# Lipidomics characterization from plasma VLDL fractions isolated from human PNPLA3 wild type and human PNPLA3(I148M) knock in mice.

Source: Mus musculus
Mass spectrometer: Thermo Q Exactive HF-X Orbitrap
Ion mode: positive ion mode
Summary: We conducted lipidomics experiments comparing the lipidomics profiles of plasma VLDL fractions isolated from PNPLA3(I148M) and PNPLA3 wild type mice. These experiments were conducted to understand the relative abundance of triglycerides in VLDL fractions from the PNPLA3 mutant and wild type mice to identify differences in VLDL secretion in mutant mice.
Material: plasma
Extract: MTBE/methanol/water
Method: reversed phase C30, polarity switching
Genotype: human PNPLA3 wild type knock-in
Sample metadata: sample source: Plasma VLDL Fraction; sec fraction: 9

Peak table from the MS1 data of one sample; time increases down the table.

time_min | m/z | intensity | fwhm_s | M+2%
22.92 | 658.5103 | 1.8e5 | 4 | -
22.92 | 212.1757 | 1.8e5 | 10 | -
22.92 | 257.1359 | 1.2e5 | 5 | -
22.94 | 522.5086 | 2.2e5 | 81 | -
22.94 | 771.6728 | 1.9e5 | 9 | -
22.94 | 365.1921 | 1.8e5 | 32 | -
22.95 | 1077.1615 | 2.2e5 | 31 | -
22.95 | 1182.1832 | 2.0e5 | 13 | -
22.95 | 263.0815 | 1.9e5 | 12 | -
22.95 | 452.3582 | 1.9e5 | 44 | -
22.95 | 230.1241 | 1.7e5 | 18 | -
22.95 | 733.7257 | 1.6e5 | 8 | -
22.95 | 252.1452 | 1.5e5 | 11 | -
22.95 | 862.8781 | 1.5e5 | 7 | -
22.96 | 268.1021 | 3.3e5 | 153 | -
22.96 | 475.3935 | 2.0e5 | 51 | -
22.96 | 934.8802 | 2.0e5 | 9 | -
22.96 | 677.6628 | 1.8e5 | 5 | -
22.96 | 291.2536 | 1.7e5 | 5 | -
22.96 | 267.1567 | 1.6e5 | 4 | -
22.96 | 453.3981 | 1.6e5 | 14 | -
22.98 | 1071.9394 | 1.9e5 | 20 | -
22.98 | 231.1200 | 1.8e5 | 8 | -
22.98 | 270.1424 | 1.8e5 | 23 | -
22.99 | 875.7558 | 3.0e5 | 82 | -
22.99 | 1183.1862 | 2.3e5 | 9 | -
22.99 | 740.5786 | 2.2e5 | 6 | -
22.99 | 1078.1658 | 2.0e5 | 24 | -
22.99 | 913.9397 | 2.0e5 | 18 | -
22.99 | 279.1439 | 1.8e5 | 24 | -
22.99 | 272.1856 | 1.7e5 | 10 | -
22.99 | 255.1450 | 1.6e5 | 9 | -
22.99 | 547.2892 | 1.5e5 | 8 | -
22.99 | 407.3351 | 1.4e5 | 5 | -
23.01 | 769.6922 | 2.8e5 | 70 | -
23.01 | 829.8490 | 1.9e5 | 39 | -
23.01 | 267.1432 | 1.7e5 | 11 | -
23.01 | 343.2241 | 1.6e5 | 6 | -
23.01 | 212.1394 | 1.6e5 | 12 | -
23.01 | 518.2599 | 1.5e5 | 7 | -
23.01 | 214.1802 | 1.3e5 | 8 | -
23.01 | 617.6345 | 1.3e5 | 7 | -
23.02 | 264.1811 | 1.3e5 | 7 | -
23.04 | 743.6782 | 2.2e5 | 11 | -
23.04 | 806.8152 | 1.9e5 | 20 | -
23.04 | 668.6176 | 1.8e5 | 11 | -
23.04 | 1069.0819 | 1.6e5 | 20 | -
23.05 | 249.1565 | 1.7e5 | 9 | -
23.05 | 373.1833 | 1.6e5 | 26 | -
23.05 | 267.1567 | 1.6e5 | 12 | -
23.05 | 775.6952 | 1.6e5 | 10 | -
23.08 | 908.8649 | 3.8e5 | 7 | -
23.08 | 240.1080 | 1.9e5 | 24 | -
23.08 | 313.9960 | 1.5e5 | 4 | -
23.10 | 778.7838 | 2.1e5 | 31 | -
23.10 | 983.9827 | 1.9e5 | 9 | -
23.10 | 381.3403 | 1.8e5 | 8 | -
23.10 | 310.1122 | 1.7e5 | 18 | -
23.10 | 261.1962 | 1.6e5 | 8 | -
23.10 | 283.1871 | 1.2e5 | 7 | -
23.11 | 281.1594 | 1.9e5 | 19 | -
23.11 | 222.1714 | 1.9e5 | 11 | -
23.11 | 337.1601 | 1.8e5 | 8 | -
23.11 | 730.6593 | 1.7e5 | 11 | -
23.11 | 224.9057 | 1.7e5 | 6 | -
23.11 | 577.5127 | 1.5e5 | 7 | -
23.13 | 1096.1096 | 2.2e5 | 23 | -
23.13 | 406.2930 | 2.1e5 | 62 | -
23.13 | 408.3324 | 1.9e5 | 13 | -
23.13 | 1013.9962 | 1.8e5 | 17 | -
23.13 | 261.0658 | 1.7e5 | 11 | -
23.13 | 293.2086 | 1.6e5 | 11 | -
23.14 | 240.1455 | 1.8e5 | 13 | -
23.16 | 1049.1328 | 3.2e5 | 65 | -
23.16 | 969.9996 | 2.1e5 | 18 | -
23.16 | 258.1561 | 2.0e5 | 34 | -
23.16 | 998.0306 | 1.9e5 | 8 | -
23.16 | 419.3152 | 1.9e5 | 16 | -
23.16 | 276.1567 | 1.8e5 | 9 | -
23.16 | 876.7596 | 1.8e5 | 17 | -
23.16 | 301.1262 | 1.6e5 | 14 | -
23.16 | 339.1778 | 1.5e5 | 5 | -
23.16 | 705.6938 | 1.4e5 | 6 | -
23.16 | 297.1672 | 1.4e5 | 7 | -
23.17 | 244.1656 | 3.5e5 | 341 | -
23.17 | 271.1765 | 1.9e5 | 23 | -
23.17 | 294.9388 | 1.7e5 | 6 | -
23.17 | 311.1827 | 1.5e5 | 7 | -
23.17 | 453.3254 | 1.5e5 | 6 | -
23.18 | 740.5785 | 2.1e5 | 8 | -
23.18 | 1072.0612 | 2.0e5 | 24 | -
23.18 | 252.9094 | 1.9e5 | 6 | -
23.18 | 286.2377 | 1.8e5 | 20 | -
23.18 | 677.6630 | 1.7e5 | 7 | -
23.18 | 309.1535 | 1.7e5 | 6 | -
23.18 | 309.2032 | 1.4e5 | 10 | -
23.20 | 265.1270 | 2.4e5 | 83 | -
23.20 | 452.3583 | 2.0e5 | 29 | -
23.20 | 1056.0436 | 1.7e5 | 22 | -
23.20 | 440.3137 | 1.7e5 | 17 | -
23.20 | 278.2690 | 1.6e5 | 11 | -
23.20 | 335.2190 | 1.6e5 | 22 | -
23.20 | 214.0897 | 1.6e5 | 10 | -
23.21 | 1013.0199 | 1.5e5 | 7 | -
23.21 | 263.1116 | 1.5e5 | 5 | -
23.21 | 252.1087 | 1.4e5 | 8 | -
23.23 | 244.1404 | 2.1e5 | 30 | -
23.23 | 494.4774 | 2.0e5 | 11 | -
23.23 | 420.3319 | 1.8e5 | 15 | -
23.23 | 207.1493 | 1.8e5 | 17 | -
23.23 | 830.7099 | 1.6e5 | 17 | -
23.24 | 561.5721 | 2.5e5 | 45 | -
23.24 | 554.5335 | 1.5e5 | 12 | -
23.24 | 360.3235 | 1.3e5 | 7 | -
23.26 | 668.6182 | 2.5e5 | 22 | -
23.26 | 1182.1849 | 2.3e5 | 74 | -
23.26 | 859.7619 | 2.3e5 | 103 | -
23.26 | 813.8537 | 2.2e5 | 34 | -
23.26 | 669.6286 | 2.2e5 | 42 | -
23.26 | 785.8223 | 2.0e5 | 30 | -
23.26 | 1128.1242 | 2.0e5 | 10 | -
23.26 | 279.1439 | 2.0e5 | 62 | -
23.26 | 791.6899 | 1.7e5 | 16 | -
23.26 | 733.7252 | 1.7e5 | 13 | -
23.26 | 227.1867 | 1.6e5 | 5 | -
23.26 | 343.2456 | 1.5e5 | 12 | -
23.27 | 259.1401 | 2.8e5 | 159 | -
23.27 | 278.1600 | 2.1e5 | 32 | -
23.27 | 1013.9955 | 2.0e5 | 11 | -
23.27 | 311.2557 | 2.0e5 | 29 | -
23.27 | 230.1241 | 1.5e5 | 9 | -
23.27 | 323.2442 | 1.4e5 | 5 | -
23.29 | 215.1755 | 2.6e5 | 147 | -
23.29 | 266.1475 | 2.2e5 | 51 | -
23.29 | 469.3934 | 1.8e5 | 25 | -
23.29 | 547.2890 | 1.6e5 | 17 | -
23.30 | 483.2720 | 2.4e5 | 141 | -
23.30 | 341.1116 | 2.3e5 | 103 | -
23.30 | 267.1434 | 1.8e5 | 42 | -
23.30 | 263.1866 | 1.8e5 | 17 | -
23.30 | 357.1518 | 1.3e5 | 11 | -
23.32 | 287.1466 | 2.8e5 | 151 | -
23.32 | 248.1120 | 1.8e5 | 34 | -
23.33 | 224.9075 | 2.2e5 | 19 | -
23.33 | 220.1057 | 1.6e5 | 39 | -
23.33 | 798.7216 | 1.4e5 | 8 | -
23.35 | 232.1545 | 2.1e5 | 49 | -
23.35 | 320.2558 | 2.0e5 | 21 | -
23.35 | 1041.0506 | 1.7e5 | 13 | -
23.35 | 605.6006 | 1.6e5 | 21 | -
23.36 | 313.9963 | 2.3e5 | 14 | -
23.36 | 337.2342 | 1.9e5 | 50 | -
23.36 | 325.1983 | 1.9e5 | 6 | -
23.36 | 453.3251 | 1.7e5 | 15 | -
23.36 | 277.2020 | 1.5e5 | 36 | -
23.36 | 343.2456 | 1.3e5 | 4 | -
23.38 | 288.1301 | 1.7e5 | 19 | -
23.38 | 271.1764 | 1.6e5 | 14 | -
23.39 | 231.1200 | 1.8e5 | 27 | -
23.39 | 647.6278 | 1.8e5 | 11 | -
23.39 | 739.7045 | 1.5e5 | 8 | -
23.40 | 278.2690 | 1.7e5 | 50 | -
23.40 | 802.8220 | 1.4e5 | 8 | -
23.42 | 283.1873 | 1.9e5 | 7 | -
23.42 | 263.0816 | 1.5e5 | 5 | -
23.44 | 390.2980 | 2.7e5 | 145 | -
23.45 | 341.1117 | 2.0e5 | 43 | -
23.45 | 340.3323 | 2.0e5 | 75 | -
23.45 | 1044.0307 | 1.7e5 | 11 | -
23.47 | 331.2092 | 1.9e5 | 34 | -
23.48 | 255.1450 | 2.0e5 | 48 | -
23.48 | 1084.0750 | 1.8e5 | 23 | -
23.48 | 806.8152 | 1.7e5 | 16 | -
23.48 | 589.6039 | 1.6e5 | 16 | -
23.48 | 860.7662 | 1.4e5 | 4 | -
23.49 | 994.0738 | 3.8e5 | 150 | -
23.49 | 717.6144 | 3.0e5 | 146 | -
23.49 | 549.4818 | 2.2e5 | 94 | -
23.49 | 313.9963 | 2.1e5 | 56 | -
23.49 | 210.0985 | 2.1e5 | 77 | -
23.49 | 297.1671 | 1.8e5 | 16 | -
23.49 | 341.1570 | 1.8e5 | 33 | -
23.49 | 313.1982 | 1.6e5 | 17 | -
23.49 | 212.1950 | 1.3e5 | 8 | -
23.51 | 785.6888 | 3.8e5 | 145 | -
23.51 | 262.0503 | 1.9e5 | 19 | -
23.51 | 261.1961 | 1.8e5 | 18 | -
23.51 | 564.5366 | 1.7e5 | 9 | -
23.51 | 320.1465 | 1.5e5 | 12 | -
23.51 | 885.9090 | 1.5e5 | 8 | -
23.51 | 360.3236 | 1.4e5 | 8 | -
23.52 | 740.5772 | 2.4e5 | 14 | -
23.52 | 432.2806 | 1.8e5 | 36 | -
23.52 | 345.1884 | 1.7e5 | 39 | -
23.52 | 457.2772 | 1.7e5 | 10 | -
23.52 | 1069.0805 | 1.6e5 | 6 | -
23.52 | 311.1827 | 1.6e5 | 18 | -
23.52 | 335.9782 | 1.4e5 | 8 | -
23.54 | 392.3134 | 4.1e5 | 147 | -
23.54 | 291.2539 | 1.9e5 | 36 | -
